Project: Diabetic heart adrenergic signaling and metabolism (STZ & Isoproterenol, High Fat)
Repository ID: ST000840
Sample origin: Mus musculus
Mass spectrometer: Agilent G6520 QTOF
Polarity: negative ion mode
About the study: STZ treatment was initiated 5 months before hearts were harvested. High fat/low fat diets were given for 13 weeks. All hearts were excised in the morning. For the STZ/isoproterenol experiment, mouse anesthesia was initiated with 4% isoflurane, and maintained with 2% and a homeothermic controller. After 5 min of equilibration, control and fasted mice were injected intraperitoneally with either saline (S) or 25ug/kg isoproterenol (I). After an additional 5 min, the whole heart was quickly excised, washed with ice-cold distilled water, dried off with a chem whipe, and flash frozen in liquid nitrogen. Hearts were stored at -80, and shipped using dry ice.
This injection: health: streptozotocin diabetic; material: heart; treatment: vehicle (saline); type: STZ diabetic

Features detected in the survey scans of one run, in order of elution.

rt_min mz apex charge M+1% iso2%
8.73 1025.048 1.5e3 - - -
8.73 244.087 9.5e2 - - -
8.74 1072.573 2.2e3 - - -
8.74 172.088 1.7e3 - - -
8.74 1001.885 1.5e3 1 30 -
8.74 158.073 1.3e3 - - -
8.74 253.003 9.9e2 - - -
8.74 1146.567 9.3e2 - - -
8.76 879.059 1.8e3 - - -
8.76 1190.074 1.4e3 - - -
8.76 1127.581 1.0e3 - - -
8.76 1159.955 8.8e2 - - -
8.76 130.078 8.4e2 - - -
8.77 1045.983 3.6e3 - - -
8.77 999.892 1.6e3 - - -
8.77 1000.567 8.5e2 - - -
8.79 1063.580 3.3e3 1 37 -
8.81 1199.083 3.8e3 - - -
8.82 1128.083 2.1e3 - - -
8.82 1046.985 1.8e3 - - -
8.82 999.577 9.8e2 - - -
8.82 880.058 9.2e2 - - -
8.84 627.041 2.9e3 1 58 -
8.86 1136.579 2.3e3 1 56 -
8.87 1073.571 2.1e3 2 68 -
8.87 875.532 1.0e3 - - -
8.89 1135.079 3.6e3 - - -
8.91 1150.063 1.2e3 - - -
8.91 754.051 1.2e3 - - -
8.91 121.022 1.1e3 - - -
8.92 1137.076 2.6e3 1 36 -
8.94 775.029 3.0e3 - - -
8.94 900.040 2.5e3 - - -
8.94 1073.072 1.6e3 - - -
8.94 1074.572 9.4e2 2 79 -
8.96 1146.564 1.3e3 1 78 -
8.96 960.571 1.1e3 - - -
8.97 1083.577 1.6e3 1 67 -
9.01 397.998 1.8e3 - - -
9.02 524.010 2.1e3 - - -
9.02 1082.577 1.8e3 - - -
9.02 397.003 1.2e3 - - -
9.04 206.000 3.1e3 - - -
9.04 796.011 1.8e3 1 72 -
9.04 525.009 1.6e3 - - -
9.06 1047.012 1.3e3 - - -
9.06 173.108 1.2e3 - - -
9.06 749.480 9.9e2 - - -
9.06 282.237 9.3e2 - - -
9.07 922.022 1.1e3 - - -
9.07 887.492 1.1e3 - - -
9.07 918.546 9.2e2 1 65 -
9.09 1190.031 3.5e3 1 31 48
9.09 134.886 2.6e3 - - -
9.09 265.032 1.3e3 - - -
9.09 130.078 8.8e2 - - -
9.11 808.987 1.6e3 - - -
9.11 179.042 1.1e3 - - -
9.11 630.154 8.7e2 - - -
9.12 558.966 2.0e3 - - -
9.12 134.052 1.4e3 - - -
9.14 176.029 4.5e3 - - -
9.14 1086.999 4.4e3 1 28 48
9.14 852.946 9.4e2 - - -
9.16 163.990 4.1e3 - - -
9.16 1108.980 3.4e3 1 32 37
9.16 292.973 1.7e3 - - -
9.16 273.991 1.5e3 - - -
9.16 457.974 1.1e3 - - -
9.16 830.967 1.1e3 - - -
9.16 701.448 9.3e2 - - -
9.17 727.941 1.2e3 - - -
9.17 158.073 1.1e3 - - -
9.17 229.957 9.7e2 - - -
9.17 274.988 8.6e2 - - -
9.17 568.964 8.6e2 - - -
9.19 1005.951 3.5e3 1 33 38
9.19 580.946 2.2e3 - - -
9.19 310.982 1.9e3 - - -
9.19 433.956 1.4e3 - - -
9.19 376.951 1.1e3 - - -
9.19 223.063 8.7e2 - - -
9.19 229.962 8.1e2 - - -
9.21 1152.944 2.1e3 1 25 -
9.21 1130.963 2.0e3 1 32 46
9.21 880.011 1.8e3 - - -
9.21 145.980 1.5e3 - - -
9.21 916.915 1.5e3 - - -
9.21 874.936 9.2e2 - - -
9.21 298.983 8.7e2 - - -
9.22 733.020 4.1e3 1 29 25
9.22 622.933 3.8e3 1 22 63
9.22 769.926 2.8e3 - - -
9.22 937.972 2.0e3 1 44 -
9.22 468.063 1.8e3 - - -
9.22 771.923 1.7e3 - - -
9.22 916.924 1.6e3 - - -
9.22 308.020 1.4e3 - - -
9.22 1104.561 1.3e3 1 79 -
9.22 918.914 9.9e2 - - -
